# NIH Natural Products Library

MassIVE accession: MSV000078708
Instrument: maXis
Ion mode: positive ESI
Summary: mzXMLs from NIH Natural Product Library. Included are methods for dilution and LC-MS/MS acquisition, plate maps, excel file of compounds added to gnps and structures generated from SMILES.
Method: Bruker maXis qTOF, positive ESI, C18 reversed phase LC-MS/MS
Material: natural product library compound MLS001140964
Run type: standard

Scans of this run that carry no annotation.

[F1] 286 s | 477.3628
Strong: [250.1778]
Medium: [133.0886; 154.1204; 161.9512; 187.0105; 202.2033; 223.9926; 247.0873; 251.1143; 292.8926; 340.9052; 399.1773; 453.1846; 475.2892]

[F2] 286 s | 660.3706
Strong: [433.1844]
Medium: [102.0684; 128.9606; 243.1207; 319.8890; 347.9157; 374.9192; 402.6962; 403.8993; 433.3240; 434.1885; 439.8405; 447.0534; 617.5836]

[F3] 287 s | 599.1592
Strong: [120.1110; 146.0598; 200.0682; 204.0679; 216.0923; 237.0627; 252.0835; 264.9177; 291.0647; 373.0909; 434.9496; 435.1447; 453.1423; 454.1418]

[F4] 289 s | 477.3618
Strong: [250.1784]
Medium: [155.1454; 251.1804]
Weak: [122.0607; 207.1325; 232.9972; 249.0407; 252.1757; 301.8578; 319.0537; 341.9983; 374.1612; 391.0994; 474.3577]

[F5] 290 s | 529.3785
Strong: [140.1418; 206.0425; 250.1810; 320.3348; 342.2617; 482.3814]
Medium: [160.9981; 273.9313; 291.1246; 368.8367; 381.2435; 432.3518; 446.9828; 483.4038]

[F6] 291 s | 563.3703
Strong: [563.3782]
Weak: [102.0685; 230.9538; 246.2780; 265.0962; 267.8318; 300.0207; 300.0621; 336.7256; 346.0328; 373.4452; 393.8000; 424.8606; 547.5569]

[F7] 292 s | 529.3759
Strong: [140.1456; 162.0541; 239.0749; 273.1019]
Medium: [141.1476; 154.0440; 165.0793; 194.0184; 199.1642; 271.1186; 289.9506; 296.0988; 448.1024; 461.0617]

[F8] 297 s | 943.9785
Strong: [163.1904; 469.8298; 486.8579; 496.9044; 630.2665; 658.7062; 682.8030; 720.4621; 736.7075; 943.9910]
Medium: [133.0865; 302.9860; 479.2510; 719.1165]

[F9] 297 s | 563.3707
Strong: [561.3678; 563.3771]
Medium: [209.0761; 319.1815; 321.1259; 339.2285; 341.2109; 358.2530; 366.8134; 371.2332; 382.8889; 384.8543; 477.2750; 560.4111]

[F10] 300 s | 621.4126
Strong: [621.4182]
Medium: [134.8764; 320.8741; 339.1439; 345.9475; 347.2036; 413.0345; 442.1354; 443.9997; 445.2587; 510.9460; 547.9479; 565.1369; 600.0235]

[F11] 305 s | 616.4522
Strong: [117.0896; 137.0626; 213.0546; 324.8420; 327.2319; 337.1273; 362.9391; 387.1414; 387.2041; 404.9683; 426.8441; 443.5426; 479.2462; 614.3536]

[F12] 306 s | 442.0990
Strong: [166.0457; 167.0396; 185.0706; 215.0689; 326.9332]
Medium: [133.0589; 136.1159; 138.9753; 151.0181; 156.0688; 164.0248; 168.0408; 187.0787; 215.0960]

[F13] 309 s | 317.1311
Strong: [300.0655; 300.1711]
Medium: [99.0092; 105.0335; 113.0208; 125.0602; 154.8726; 168.0103; 181.0520; 186.0186; 216.9976; 243.9130; 285.0338; 299.0941]

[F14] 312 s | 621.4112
Strong: [619.4097; 621.4125]
Medium: [135.0039; 157.1250; 290.2731; 318.0699; 356.8947; 404.7969; 416.0989; 423.0211; 428.2730; 538.3936; 543.1051; 619.3126]

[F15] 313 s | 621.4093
Strong: [196.0950; 619.4027]
Medium: [128.9948; 210.9828; 242.9816; 293.1317; 417.2851; 420.8419; 426.8447; 464.7833; 545.0593; 584.7703; 605.6048; 617.8718]

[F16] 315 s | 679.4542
Strong: [679.4595]
Medium: [522.8425]
Weak: [220.9383; 343.2065; 362.2914; 385.1668; 451.2343; 537.4238; 563.1096; 565.1138; 621.3892; 621.4288; 670.9506; 676.8451]

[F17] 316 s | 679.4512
Strong: [679.4598]
Weak: [115.0100; 192.9444; 310.9224; 320.9871; 331.2120; 348.8824; 422.9719; 527.9201; 617.1745; 619.7483; 648.7074; 673.7888; 674.6058]

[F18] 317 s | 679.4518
Strong: [679.4612]
Weak: [213.1172; 356.3004; 447.2922; 450.8030; 491.2858; 513.2164; 517.7623; 534.9534; 539.0259; 567.3301; 573.6907; 577.0278; 637.2359]

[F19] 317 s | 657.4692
Strong: [117.0975; 175.1345; 259.1800; 323.1871; 470.2786; 543.1648]
Medium: [103.0380; 136.9067; 158.9689; 213.0170; 309.1210; 344.0882; 448.9076; 654.4478]

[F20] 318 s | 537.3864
Strong: [160.0826; 169.0279; 184.0639; 187.0833; 213.1100; 241.1854; 256.0112; 291.0600; 308.0346; 322.0503; 356.8980; 365.1419; 374.8505; 401.2165]

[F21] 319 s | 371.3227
Strong: [145.0374; 268.2688; 269.2661]
Medium: [106.1154; 135.1171; 167.0286; 205.0752; 212.2075; 225.0935; 225.1204; 238.9805; 277.3281]

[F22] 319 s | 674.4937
Strong: [115.0762; 117.1113; 192.1021; 200.0079; 217.0711; 341.9430; 367.7786; 387.1067; 413.2575; 417.7242; 425.0373; 437.1816; 475.8283; 561.0759]

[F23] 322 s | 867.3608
Strong: [453.1686]
Medium: [454.1690; 455.1654; 456.1810]
Weak: [104.0790; 339.2796; 425.2912; 437.2009; 438.2061; 453.2207; 453.5155; 455.8879; 735.8859; 743.2361]

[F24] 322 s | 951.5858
Strong: [437.1936]
Medium: [438.1985; 664.3101; 665.3184]
Weak: [247.1282; 375.9222; 388.1015; 412.1128; 414.1436; 432.9308; 438.1505; 439.2072; 680.2409; 689.7682]

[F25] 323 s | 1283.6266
Strong: [134.0966; 150.0924; 233.1289; 352.1660; 452.2539; 642.3303; 643.3301]
Medium: [190.0880; 275.1766; 297.1234; 353.1698; 368.1609; 453.2553; 465.2482]

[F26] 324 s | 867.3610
Strong: [179.0765; 231.2349; 276.1488; 281.0655; 303.0660; 437.1994; 453.1700; 490.2401; 575.2402; 661.3000; 661.3187; 661.8047; 663.2951; 664.3255]

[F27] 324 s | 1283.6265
Strong: [134.0972; 150.0926; 233.1286; 352.1671; 642.3269]
Medium: [151.0958; 190.0869; 297.1237; 353.1694; 368.1627; 452.2547; 465.2488; 529.2444; 643.3315]

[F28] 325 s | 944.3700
Strong: [664.3125; 665.3145]
Medium: [666.3163]
Weak: [487.2311; 515.2249]

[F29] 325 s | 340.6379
Strong: [105.0343; 107.0503; 171.0524; 242.9104; 254.0820; 337.0547]
Medium: [134.0965; 141.9902; 161.0233; 163.0069; 178.0811; 222.0402; 229.0403; 293.0601]

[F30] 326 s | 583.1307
Strong: [303.0654]
Medium: [304.0664; 321.0758; 322.0738]
Weak: [101.0597; 105.0341; 122.8930; 214.1400; 237.0216; 281.0829; 294.3564; 307.2380; 513.0844; 531.0991]
